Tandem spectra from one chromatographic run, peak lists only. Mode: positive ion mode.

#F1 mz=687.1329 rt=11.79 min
-----
409.2667 [2.5]
438.2881 [3.9]
467.3053 [1.9]
667.4544 [51.0]
667.7892 [47.8]
668.1236 [25.9]
668.4566 [11.3]
668.7931 [3.7]
685.4348 [100.0]
687.1348 [78.2]
-----

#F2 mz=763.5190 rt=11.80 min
-----
101.0717 [100.0]
102.0758 [5.5]
184.0726 [5.0]
667.4521 [22.6]
667.7892 [24.2]
668.1235 [23.8]
668.4485 [6.1]
686.7966 [5.2]
687.1310 [6.0]
687.4627 [7.3]
-----

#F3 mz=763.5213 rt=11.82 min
-----
101.0721 [100.0]
184.0666 [5.2]
667.4504 [25.9]
667.7864 [15.9]
668.1187 [26.4]
686.8129 [5.6]
687.1474 [6.7]
-----

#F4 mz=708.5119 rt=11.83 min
-----
551.3273 [29.4]
607.3920 [43.9]
663.4522 [24.4]
667.4510 [47.2]
667.7883 [41.0]
668.1279 [21.8]
686.8030 [87.2]
687.1358 [100.0]
687.4667 [66.2]
687.8015 [32.3]
-----

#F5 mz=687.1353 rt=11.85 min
-----
389.2515 [1.8]
409.2680 [2.0]
438.2888 [1.8]
563.3799 [1.9]
667.4537 [6.2]
667.7879 [5.2]
668.1239 [3.0]
679.4631 [1.9]
685.4354 [8.0]
687.1348 [100.0]
-----

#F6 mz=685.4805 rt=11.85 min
-----
380.2469 [52.7]
389.2494 [71.2]
409.2682 [58.7]
438.2902 [62.8]
447.2941 [78.1]
467.3098 [89.7]
505.3354 [66.9]
667.4543 [100.0]
667.7902 [92.5]
668.1237 [52.1]
-----

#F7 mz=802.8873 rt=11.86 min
-----
380.2522 [5.5]
409.2747 [5.2]
438.2861 [5.6]
525.3486 [9.5]
563.3790 [5.9]
583.3958 [5.9]
668.1243 [7.7]
687.1383 [13.8]
737.4954 [5.8]
802.8868 [100.0]
-----

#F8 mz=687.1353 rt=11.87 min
-----
380.2454 [1.7]
409.2655 [1.8]
438.2881 [2.3]
447.2923 [1.7]
467.3089 [2.0]
505.3362 [1.5]
621.4174 [1.5]
667.7883 [2.0]
679.4609 [2.1]
687.1348 [100.0]
-----

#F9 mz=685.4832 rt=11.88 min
-----
389.2516 [64.0]
409.2695 [92.1]
438.2895 [89.7]
447.2926 [75.6]
467.3069 [100.0]
496.3300 [91.3]
505.3359 [76.0]
563.3737 [55.1]
621.4180 [78.9]
679.4603 [94.2]
-----

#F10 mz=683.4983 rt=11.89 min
-----
380.2445 [74.6]
389.2511 [83.5]
409.2666 [100.0]
438.2866 [74.9]
438.7904 [66.7]
447.2915 [86.2]
467.3088 [88.7]
496.3270 [76.1]
505.3369 [70.8]
679.4565 [73.2]
-----

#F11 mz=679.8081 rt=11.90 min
-----
351.2242 [37.5]
380.2470 [52.9]
409.2664 [100.0]
438.2860 [76.4]
438.7857 [37.8]
447.2957 [58.4]
467.3100 [81.2]
467.8108 [39.3]
496.3288 [59.6]
525.3491 [44.6]
-----

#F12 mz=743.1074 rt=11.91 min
-----
686.1352 [1.5]
686.4605 [1.5]
686.8016 [92.7]
687.1357 [100.0]
687.3777 [2.6]
687.4695 [71.3]
687.8054 [26.3]
688.1436 [11.4]
688.4771 [3.8]
688.7977 [2.0]
-----

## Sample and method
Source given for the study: food metagenome
Mass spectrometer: maXis
Run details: food category: food_source_complex; setting: solid material, frozen; material: Vegetable_chips_NFS; method: C18 reverse phase UHPLC, ESI positive, Bruker maXis impact HD; extract: ethanol-water (19:1)
Title: GFOP - Food - Beverage - Data set 1
Accession: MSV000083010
